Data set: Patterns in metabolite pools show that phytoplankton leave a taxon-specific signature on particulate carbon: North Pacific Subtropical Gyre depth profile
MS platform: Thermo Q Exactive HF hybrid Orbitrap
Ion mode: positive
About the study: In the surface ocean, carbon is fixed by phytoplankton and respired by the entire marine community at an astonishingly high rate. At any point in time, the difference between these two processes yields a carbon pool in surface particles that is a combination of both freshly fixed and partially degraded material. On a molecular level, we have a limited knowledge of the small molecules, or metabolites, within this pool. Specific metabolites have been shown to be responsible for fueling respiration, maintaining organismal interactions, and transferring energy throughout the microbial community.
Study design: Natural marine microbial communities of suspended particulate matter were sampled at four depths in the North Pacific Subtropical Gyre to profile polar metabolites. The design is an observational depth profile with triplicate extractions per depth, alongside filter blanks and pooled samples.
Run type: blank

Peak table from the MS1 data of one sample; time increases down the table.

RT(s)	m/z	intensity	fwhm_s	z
19	143.101	6.0e4	31	-
20	169.145	1.9e5	30	-
20	104.090	5.8e4	32	-
20	180.125	5.5e4	10	-
20	199.119	7.7e4	32	-
20	180.045	7.4e4	24	-
20	131.534	6.0e4	21	-
20	169.159	4.9e4	14	-
21	175.072	8.3e4	32	-
21	399.347	5.0e4	18	-
21	158.093	3.3e5	32	-
21	158.129	5.4e4	29	-
21	158.154	3.9e5	29	-
22	145.035	1.1e5	30	-
22	96.081	1.6e5	33	-
22	130.134	1.5e5	30	-
22	211.003	8.9e4	29	-
23	143.040	1.5e5	29	-
23	136.062	4.7e5	1	-
23	141.047	2.1e5	2	-
23	208.040	1.5e5	24	-
23	91.059	6.8e4	31	-
23	143.034	5.6e4	2	-
23	140.071	5.5e4	17	-
23	211.170	5.3e4	27	-
23	515.414	5.2e4	20	-
23	156.102	5.2e4	10	-
24	104.031	8.5e4	24	-
24	138.995	8.3e4	30	-
25	90.056	4.7e5	33	-
25	172.108	3.3e5	32	-
25	170.093	3.2e5	32	-
25	185.104	6.4e4	32	-
25	142.134	5.0e4	24	-
25	213.185	7.7e4	30	-
27	161.092	9.5e4	32	-
27	118.098	7.9e4	30	-
27	130.069	7.4e4	32	-
28	111.040	3.9e5	25	-
28	131.045	1.7e5	32	-
28	132.077	1.0e5	32	-
28	148.061	9.1e4	32	-
29	160.072	5.7e4	31	-
29	148.080	5.3e4	31	-
29	122.045	5.4e4	22	-
30	171.102	8.5e4	2	-
30	185.024	6.0e4	29	-
30	90.526	3.3e5	30	-
30	216.096	2.1e5	20	-
30	114.074	5.2e4	20	-
30	436.343	5.0e4	16	-
31	92.035	1.0e5	33	-
31	99.014	5.4e4	11	-
32	278.027	9.6e4	30	-
32	339.069	7.3e4	29	-
32	140.021	4.9e4	20	-
32	188.103	1.3e5	32	-
32	171.102	9.4e4	2	-
32	188.564	9.2e4	23	-
32	214.115	7.5e4	14	-
32	96.069	4.9e4	15	-
32	91.051	1.8e5	32	-
32	174.088	1.2e5	33	-
32	92.071	6.3e4	31	-
33	136.061	7.0e4	31	-
33	259.148	1.5e5	23	-
33	190.119	5.8e4	31	-
33	100.087	6.1e5	33	-
33	133.097	4.1e5	31	-
33	116.082	3.4e5	33	-
33	145.097	2.4e5	32	-
33	134.045	2.3e5	32	-
33	135.077	2.3e5	31	-
33	163.072	1.9e5	32	-
33	160.108	1.8e5	31	-
33	186.088	1.5e5	32	-
33	149.092	1.2e5	30	-
33	174.124	1.1e5	30	-
33	120.066	8.9e4	32	-
33	211.119	7.7e4	32	-
33	189.135	6.7e4	29	-
34	133.061	3.4e5	33	-
34	106.050	2.8e5	33	-
34	105.066	6.3e4	31	-
34	149.056	6.3e4	32	-
34	134.081	5.6e4	32	-
34	202.083	5.3e4	31	-
34	167.999	4.5e5	2	-
34	126.972	2.6e5	2	-
34	140.951	9.6e4	1	-
34	224.012	8.6e4	27	-
34	104.035	1.7e5	33	-
34	144.983	9.3e4	2	-
35	151.035	6.3e5	1	-
35	218.975	5.6e5	2	-
35	94.046	4.3e5	2	-
35	141.051	2.1e5	1	-
35	164.067	2.0e5	1	-
35	128.020	9.6e4	1	-
35	234.947	5.1e5	3	-
35	260.001	3.8e5	2	-
35	202.997	3.5e5	2	-
35	244.024	2.7e5	1	-
35	292.942	2.1e5	2	-
35	275.974	1.5e5	2	-
35	276.965	1.4e5	2	-
35	221.008	1.3e5	2	-
35	366.910	1.3e5	1	-
35	236.985	1.0e5	1	-
35	241.216	5.6e4	31	-
35	497.877	5.1e4	1	-
35	308.915	1.1e5	2	-
35	423.909	5.0e4	2	-
36	248.022	1.4e5	2	-
36	115.095	1.3e5	25	-
36	133.028	1.3e5	2	-
36	171.101	9.7e4	6	-
36	251.950	7.2e4	2	-
36	152.017	6.6e4	33	-
36	274.122	7.8e4	2	-
36	331.907	6.8e4	1	-
36	236.948	5.4e4	2	-
37	210.059	6.1e5	33	-
37	137.983	2.0e5	1	-
37	252.977	1.9e5	2	-
37	151.097	1.8e5	20	-
37	216.096	1.7e5	3	-
37	271.227	7.9e4	24	-
37	235.951	6.1e4	2	-
37	227.201	5.9e4	28	-
37	299.258	5.2e4	20	-
37	230.085	4.4e5	2	-
37	195.088	3.0e5	25	-
37	136.062	2.8e5	1	-
37	98.985	2.7e5	2	-
37	141.047	1.9e5	1	-
37	159.065	5.9e4	2	-
37	129.988	4.9e5	1	-
37	133.983	4.1e5	1	-
37	216.995	3.8e5	2	-
37	195.013	3.2e5	1	-
38	350.822	6.2e5	1	-
38	546.832	4.2e5	1	-
38	466.740	3.7e5	1	-
38	604.790	3.6e5	1	-
38	606.787	3.4e5	1	-
38	398.752	3.3e5	1	-
38	524.698	3.0e5	1	-
38	238.977	2.9e5	2	-
38	255.934	2.9e5	3	-
38	464.743	2.5e5	1	-
38	396.755	2.4e5	1	-
38	532.731	2.1e5	1	-
38	526.696	1.5e5	1	-
38	400.749	1.5e5	1	-
38	296.935	1.2e5	1	-
38	197.975	1.1e5	2	-
38	456.711	2.6e5	1	-
38	514.670	1.6e5	1	-
38	522.702	1.5e5	1	-
38	582.657	1.4e5	2	-
38	303.863	1.1e5	2	-
39	504.676	6.2e5	2	-
39	378.729	6.2e5	2	-
39	798.507	6.0e5	2	-
39	746.539	5.7e5	2	-
39	788.478	5.4e5	1	-
39	612.605	5.3e5	2	-
39	688.581	5.3e5	2	-
39	786.437	5.1e5	1	-
39	778.449	4.8e5	1	-
39	858.462	4.4e5	2	-
39	724.484	4.2e5	1	-
39	850.430	4.2e5	1	-
39	446.717	4.2e5	2	-
39	848.434	3.9e5	1	-
39	852.428	3.7e5	1	-
39	862.456	3.7e5	1	-
39	796.466	3.6e5	1	-
39	738.507	3.6e5	1	-
39	722.487	3.6e5	1	-
39	670.520	3.5e5	1	-
39	602.576	3.4e5	1	-
39	726.481	3.2e5	1	-
39	320.771	3.1e5	1	-
39	612.561	3.0e5	1	-
39	856.465	2.8e5	1	-
39	622.590	2.7e5	1	-
39	554.603	2.6e5	1	-
39	680.548	2.6e5	1	-
39	179.933	2.5e5	2	-
39	670.564	2.4e5	1	-
39	728.522	2.4e5	1	-
39	720.490	2.3e5	1	-
39	496.644	2.2e5	1	-
39	388.758	2.1e5	2	-
39	854.425	2.0e5	1	-
39	690.578	1.7e5	1	-
39	796.508	1.6e5	1	-
39	864.453	1.6e5	1	-
